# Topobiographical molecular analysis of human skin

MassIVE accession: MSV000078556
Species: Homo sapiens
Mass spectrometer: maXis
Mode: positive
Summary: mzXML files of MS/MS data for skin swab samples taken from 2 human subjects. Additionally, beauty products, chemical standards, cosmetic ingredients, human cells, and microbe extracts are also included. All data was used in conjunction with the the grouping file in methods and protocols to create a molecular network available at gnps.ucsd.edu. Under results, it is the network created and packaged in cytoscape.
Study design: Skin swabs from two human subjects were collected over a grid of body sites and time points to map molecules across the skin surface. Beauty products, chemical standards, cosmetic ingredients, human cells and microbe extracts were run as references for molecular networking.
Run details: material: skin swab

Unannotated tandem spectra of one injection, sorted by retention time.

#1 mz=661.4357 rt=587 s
strong (>30%): 226.0782 225.0749 365.1330 309.2762 469.3389 269.2436 283.2591 337.0986 468.3369 227.0795 208.0657 377.1949 659.5217 233.1742 459.3692
medium (5-30%): 338.1992 310.2804 152.0746

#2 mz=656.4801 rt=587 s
strong (>30%): 225.0743 467.3358 151.0720 468.3392 179.0661
medium (5-30%): 337.1959 197.0802 226.0775 207.0643 355.2100 309.2807 338.1991 264.1206 338.0975 579.4564 243.0858 161.0564 189.0522

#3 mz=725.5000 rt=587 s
strong (>30%): 722.5489 723.0505 723.5549
medium (5-30%): 365.1308 337.0996 173.1507 381.1082 115.1097 722.3145 714.5380 231.1938 723.3190 175.1310 283.2683 116.1128 661.4683 723.2098 386.8301

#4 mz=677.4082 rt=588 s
strong (>30%): 365.1336 337.1028
medium (5-30%): 366.1354 675.5189 338.1057 367.1405
weak (<5%): 283.2542 663.4522 195.7990 326.1557 405.3427 423.3630 107.9665 216.9225 231.2040 321.0984 324.2949 365.2537

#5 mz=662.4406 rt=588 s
strong (>30%): 365.1357 659.5013 233.1752 269.2395 227.1978 660.6064 207.0660 549.3379
medium (5-30%): 283.2610 660.5013 225.0727 378.2055 658.4890 134.9981 366.1366 309.2810 189.1369 226.9490

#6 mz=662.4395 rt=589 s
strong (>30%): 365.1321 179.0695 207.0624 225.0733 133.0636 377.1802 437.2109 659.5123 366.1402 161.0581 95.0859 121.0647 378.1953 189.0451 577.7097 656.4926 255.2260 478.8870

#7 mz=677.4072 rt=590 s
strong (>30%): 365.1328 337.1015
medium (5-30%): 366.1347 338.1064
weak (<5%): 339.1179 132.0917 472.8931 675.5078 184.8831 308.2611 318.0309 367.1490 265.9578 365.8084 117.0881 280.1198 363.9323 545.3500

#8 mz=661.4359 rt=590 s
strong (>30%): 365.1320 225.0726 658.4956 366.1388 489.3201 226.0779
medium (5-30%): 133.0626 175.1310 189.0516 468.3321 207.0641 337.1037 659.5029 135.0397 161.0563 179.0661 309.2704 526.3618

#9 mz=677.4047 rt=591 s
strong (>30%): 365.1330 337.1017 366.1367
medium (5-30%): 338.1062 367.1406
weak (<5%): 365.1964 674.4814 675.5248 214.1566 480.8599 291.8695 309.2731 379.9163 368.0897 453.8282 108.0759 349.2573 226.9489

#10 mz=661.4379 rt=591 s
strong (>30%): 365.1343 658.4971 366.1391 133.0625 226.0746 659.5028 189.0545 469.3355 207.0620 245.0906 243.0858 225.0741 309.2742 658.6055 355.2072 459.3564 468.3392
medium (5-30%): 659.6004

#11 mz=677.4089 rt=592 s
strong (>30%): 365.1328 337.1027
medium (5-30%): 366.1367 338.1051
weak (<5%): 675.5231 339.1102 404.9261 265.9693 674.4661 282.1391 298.7296 365.1941 214.1479 349.2609 354.4035 364.1940 364.9874 476.3277

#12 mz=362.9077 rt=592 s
strong (>30%): 163.0739 164.0777 105.0314
medium (5-30%): 226.9478 158.9592 343.1487 344.1534 163.0400 165.0797 314.9043
weak (<5%): 141.1653 106.0341 162.8040 345.2264 349.2795 131.8222 145.0587 243.0986

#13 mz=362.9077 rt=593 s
strong (>30%): 163.0736 105.0323
medium (5-30%): 164.0764 226.9501 343.1543 344.1530 165.0873
weak (<5%): 298.0221 313.0196 141.1676 158.9626 347.3132 200.8637 322.1088 106.0344 149.0292 218.9135 243.9413

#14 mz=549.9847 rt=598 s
strong (>30%): 538.5009 526.9918 527.4856 538.9960 539.4985
medium (5-30%): 525.9951 540.4885 115.9589 537.5058 527.9948 518.4838 529.4978 508.9763 133.9680 517.9871 433.9326 136.9802 243.2430

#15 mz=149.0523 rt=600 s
strong (>30%): 105.0316 130.0043 128.9504 112.9546
medium (5-30%): 113.9609 130.9622 123.9661 116.9706 131.9287 104.0019 107.0839 146.9612 89.9385 103.0491 131.9614 76.9713 125.0964 131.0494
